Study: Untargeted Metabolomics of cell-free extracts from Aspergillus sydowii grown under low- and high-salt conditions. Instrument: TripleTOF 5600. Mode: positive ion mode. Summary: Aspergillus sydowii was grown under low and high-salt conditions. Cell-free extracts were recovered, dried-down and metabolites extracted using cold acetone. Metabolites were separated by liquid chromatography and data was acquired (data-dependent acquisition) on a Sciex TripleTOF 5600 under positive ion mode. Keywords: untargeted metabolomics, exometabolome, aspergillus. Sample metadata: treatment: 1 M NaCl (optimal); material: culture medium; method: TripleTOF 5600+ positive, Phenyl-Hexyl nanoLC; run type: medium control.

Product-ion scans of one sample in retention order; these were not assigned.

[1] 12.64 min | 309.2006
++++ > 60 %	202.1070
+++ 25–60 %	123.1169, 143.0941, 216.1205, 221.1497, 245.1475
++ 5–25 %	81.0712, 84.0830, 144.1025, 145.0506, 162.0774, 176.0979, 184.1358, 190.1253, 193.1415, 193.1665, 203.1057, 208.1735, 211.1517, 214.1453, 227.1436, 228.1262, 231.0622, 237.8205, 237.8328, 243.1519, 250.1553, 284.1708, 284.1885, 285.1917, 291.1740, 302.1956, 302.2216

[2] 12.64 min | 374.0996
++++ > 60 %	358.0653
+++ 25–60 %	202.1079, 269.9978
++ 5–25 %	123.1151, 143.0924, 184.1306, 203.1115, 216.1217, 246.1301, 267.9958, 268.9968, 288.0129, 330.1719, 345.2336, 356.0732
+ ≤ 5 %	193.1439, 245.1538, 284.7010, 356.0546, 356.2130

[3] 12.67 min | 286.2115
++++ > 60 %	112.0761, 202.1078
+++ 25–60 %	123.1163, 223.1456, 245.1486, 250.1386
++ 5–25 %	81.0693, 84.0840, 138.0865, 143.0964, 145.0459, 145.0569, 162.0719, 171.1277, 184.1307, 190.1242, 193.1411, 203.1117, 215.1134, 226.0518, 227.1413, 228.1323, 234.1822, 241.1500, 243.1485, 246.1595, 258.1787, 265.1668, 268.1036, 268.1177, 271.1740, 284.1755, 284.1915, 284.6889, 286.2130
+ ≤ 5 %	126.0587

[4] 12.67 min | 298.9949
++++ > 60 %	211.1439
+++ 25–60 %	283.0507
++ 5–25 %	123.1169, 202.1093
+ ≤ 5 %	284.1848

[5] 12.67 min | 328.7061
++++ > 60 %	202.1075
+++ 25–60 %	123.1177
++ 5–25 %	81.0702, 98.9815, 102.0900, 124.1225, 143.0937, 145.0487, 159.0627, 174.9917, 184.1314, 203.1069, 216.1192, 216.1328, 227.1440, 228.1190, 243.1455, 245.1526, 246.1272, 246.1423, 247.1430, 250.1549, 257.1610, 265.1621, 284.1842, 284.6872, 285.1825, 302.1890, 313.2187, 324.2133
+ ≤ 5 %	190.1245, 256.8278

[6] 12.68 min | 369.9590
++++ > 60 %	202.1071
+++ 25–60 %	284.1872
++ 5–25 %	81.0712, 123.1156, 143.0932, 145.0502, 162.0767, 184.1334, 193.1369, 203.1102, 216.1220, 225.1736, 227.1424, 228.1192, 228.1433, 245.1515, 246.1499, 250.1551, 285.1857, 302.1942, 312.7090, 324.2166, 325.7212, 327.2250, 352.0616, 367.2452
+ ≤ 5 %	84.0815, 102.0920, 159.0664, 226.0129, 314.7128, 345.2347

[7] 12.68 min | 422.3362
++++ > 60 %	182.1907
+++ 25–60 %	212.1461
++ 5–25 %	211.1432

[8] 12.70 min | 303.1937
++++ > 60 %	202.1047
+++ 25–60 %	123.1156, 143.0932
++ 5–25 %	81.0703, 145.0499, 162.0752, 184.1323, 197.1439, 203.1078, 216.1208, 227.1378, 228.1252, 243.1450, 245.1479, 250.1554, 284.1855, 303.1931
+ ≤ 5 %	84.0825, 190.1234, 227.7658, 284.6881

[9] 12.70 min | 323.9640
++++ > 60 %	202.1065
+++ 25–60 %	123.1158, 143.0946, 284.1847
++ 5–25 %	81.0719, 140.1062, 145.0482, 156.1024, 162.0759, 184.1324, 193.1385, 203.1116, 216.1221, 227.1348, 228.1260, 243.1466, 245.1521, 250.1541, 284.6841, 285.1854, 302.1905, 303.1944
+ ≤ 5 %	102.0896, 159.0694, 284.8574

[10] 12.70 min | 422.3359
++++ > 60 %	182.1903, 211.1441, 212.1474

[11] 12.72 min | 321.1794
++++ > 60 %	233.1250
++ 5–25 %	202.1074, 214.1445, 250.1569, 280.1224, 284.1808
+ ≤ 5 %	123.1180, 143.0901

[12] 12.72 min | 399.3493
++++ > 60 %	182.1902
++ 5–25 %	202.1068, 216.1267, 245.1488, 295.0938, 311.0718
+ ≤ 5 %	284.1885, 351.2240, 384.7576

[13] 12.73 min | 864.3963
++++ > 60 %	800.3776, 800.8838
+++ 25–60 %	602.2976, 656.8040, 686.8168, 713.8246, 742.3560
++ 5–25 %	171.0736, 226.1144, 284.1225, 341.1698, 341.1845, 381.1780, 396.1919, 416.1907, 416.2077, 438.1909, 565.2495, 594.2907, 642.2342, 678.2986, 713.2856, 721.3568, 741.8218, 763.3544, 763.8281, 777.3298, 777.3633, 778.3608, 800.4295, 817.8789, 826.9094, 827.4004, 829.4714, 841.4176, 846.4352

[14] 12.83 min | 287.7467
++++ > 60 %	202.1076
+++ 25–60 %	123.1171, 143.0945
++ 5–25 %	81.0714, 124.1198, 145.0495, 162.0761, 184.1336, 190.1252, 193.1393, 203.1104, 216.1234, 227.1385, 228.1239, 243.1473, 245.1501, 250.1547, 284.1869, 284.6875, 285.1858
+ ≤ 5 %	84.0819, 102.0925, 246.1515, 256.8283, 271.1748

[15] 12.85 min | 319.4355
++++ > 60 %	202.1069
+++ 25–60 %	123.1169, 143.0940, 193.1391, 216.1234, 245.1504, 302.1965
++ 5–25 %	81.0710, 102.0922, 124.1192, 145.0491, 162.0768, 184.1338, 190.1244, 203.1147, 215.1161, 227.1389, 228.1229, 243.1461, 250.1551, 271.1753, 274.8584, 284.1868, 284.6871, 285.1884, 293.1958, 303.1996, 315.1707
+ ≤ 5 %	84.0827, 156.1013, 159.0636, 276.7766, 314.7154

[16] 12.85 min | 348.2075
++++ > 60 %	202.1067
+++ 25–60 %	203.1100, 216.1268
++ 5–25 %	81.0699, 123.1158, 143.0951, 145.0497, 159.0651, 184.1355, 189.1251, 190.1194, 215.1248, 217.1281, 228.1391, 243.1434, 245.1524, 248.1213, 250.1564, 258.1705, 260.1024, 260.1191, 261.8350, 262.1266, 262.1719, 272.1419, 276.1674, 276.8294, 284.1828, 285.1843, 302.1805, 324.2131, 330.1286, 341.2507
+ ≤ 5 %	209.1177, 261.1139

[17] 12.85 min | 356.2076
++++ > 60 %	202.1065
+++ 25–60 %	123.1169, 143.0937, 216.1241, 245.1484, 284.6844, 285.1859
++ 5–25 %	81.0718, 124.1225, 145.0470, 156.1005, 159.0652, 184.1353, 190.1268, 203.1079, 227.1373, 228.1346, 242.1418, 243.1475, 247.1485, 250.1551, 265.1699, 267.9976, 284.1884, 284.8545, 291.1974, 298.1999, 315.1689, 324.2174, 327.2240, 350.2091

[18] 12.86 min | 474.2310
++++ > 60 %	474.2318
+++ 25–60 %	260.1118
++ 5–25 %	216.1227
+ ≤ 5 %	123.1151, 203.0529, 220.0869

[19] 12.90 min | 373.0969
++++ > 60 %	357.0696
+++ 25–60 %	268.9992
++ 5–25 %	202.1068, 216.1191, 228.1215, 267.0120, 283.0467, 285.0198, 322.6813, 373.0966
+ ≤ 5 %	268.0043, 355.0770, 357.0433

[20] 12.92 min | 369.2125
++++ > 60 %	87.0458, 202.1061
+++ 25–60 %	133.0866, 145.0502, 284.1907, 285.1914, 324.2181
++ 5–25 %	81.0700, 89.0622, 123.1136, 123.1237, 143.0974, 162.0776, 184.1335, 203.1122, 216.1211, 219.1210, 245.1373, 245.1495, 271.1647, 281.1214, 283.1843, 284.6858, 302.2019, 345.2439, 350.2244, 367.2653
+ ≤ 5 %	67.0540, 193.1424

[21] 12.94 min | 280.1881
++++ > 60 %	149.0242, 150.0243
+++ 25–60 %	188.9862, 202.1079, 234.0154
++ 5–25 %	81.0703, 95.0893, 123.1168, 143.0957, 145.0478, 158.9656, 158.9819, 160.9876, 162.0806, 175.9702, 184.1309, 188.0142, 203.1081, 206.0910, 216.1246, 243.1498, 245.1505, 250.1521
+ ≤ 5 %	171.1267, 192.9799, 227.1400

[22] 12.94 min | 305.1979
++++ > 60 %	202.1083
+++ 25–60 %	123.1173, 143.0948, 216.1234, 250.1557
++ 5–25 %	81.0706, 145.0498, 159.0633, 162.0764, 184.1348, 190.1250, 203.1141, 217.1294, 227.1411, 228.1219, 243.1472, 245.1490, 284.1883, 285.1894
+ ≤ 5 %	156.1022, 256.8274

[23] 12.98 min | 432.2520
++++ > 60 %	245.1278
++ 5–25 %	142.1229, 188.1276, 202.1079, 284.1898
+ ≤ 5 %	123.1161, 217.1341

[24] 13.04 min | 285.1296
++++ > 60 %	267.1114, 285.1326
++ 5–25 %	123.1181, 147.0666, 165.0755, 202.1061
+ ≤ 5 %	81.0712, 143.0952, 145.0480, 184.1396, 197.0469, 203.1149, 216.1170, 249.0968, 249.1179, 268.1362

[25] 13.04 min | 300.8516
++++ > 60 %	202.1067
+++ 25–60 %	123.1179, 216.1230
++ 5–25 %	120.0585, 143.0951, 145.0509, 159.0621, 176.0901, 243.1470, 245.1486, 250.1519, 284.1922, 285.1913, 300.8492
+ ≤ 5 %	81.0687, 228.1226, 229.8124, 298.2056

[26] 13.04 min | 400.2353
++++ > 60 %	400.2316
+++ 25–60 %	202.1086, 293.1785
++ 5–25 %	123.1155, 143.1009, 145.0549, 162.0753, 166.1545, 193.1340, 216.1264, 227.1368, 243.1530, 244.1218, 245.1537, 250.1600, 262.1323, 284.1801, 298.1643, 302.1567, 302.1750, 306.1944, 324.2138, 329.2266, 334.7310, 384.7314
+ ≤ 5 %	81.0704, 84.0816, 102.0958, 145.0454, 184.1334, 231.0543, 258.1558, 284.8517, 291.1896, 302.1467, 328.8939

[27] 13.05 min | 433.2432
++++ > 60 %	263.1390
+++ 25–60 %	320.1631, 433.2424
++ 5–25 %	127.0887, 155.0817, 202.1090, 217.1325, 245.1468, 268.1747, 284.1909, 285.1983
+ ≤ 5 %	303.1394

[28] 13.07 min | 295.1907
++++ > 60 %	202.1072
+++ 25–60 %	123.1162, 243.1495, 284.1864
++ 5–25 %	81.0719, 143.0943, 145.0501, 156.1021, 162.0744, 170.1591, 184.1320, 190.1264, 203.1162, 216.1209, 227.1422, 228.1221, 231.1161, 234.1597, 244.1559, 245.1427, 246.1515, 250.1574, 263.9200, 271.1713, 277.1133, 284.6873, 286.1635, 295.1945
+ ≤ 5 %	256.8293, 285.1662, 285.1742

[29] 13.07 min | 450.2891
++++ > 60 %	202.1075, 216.1226
+++ 25–60 %	120.0568, 123.1163, 284.1844, 284.6882, 285.1829, 416.2302
++ 5–25 %	81.0722, 143.0946, 145.0521, 184.1333, 203.1137, 227.1373, 228.1259, 245.1436, 245.1578, 250.1583, 291.1955, 297.6997, 298.1970, 324.2159, 325.7229, 327.2215, 334.7296, 343.7104, 367.2598, 384.7388, 391.7530, 392.2424, 426.2726, 426.7838, 450.2851

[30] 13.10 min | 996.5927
++++ > 60 %	996.6037
++ 5–25 %	216.1217, 298.2016, 499.3013, 581.3729, 782.4775, 864.5536
+ ≤ 5 %	123.1145, 159.0642, 166.1589, 202.1069, 285.1830, 525.3318, 568.3653, 699.4056, 742.4380, 783.4998, 808.5236, 821.5087
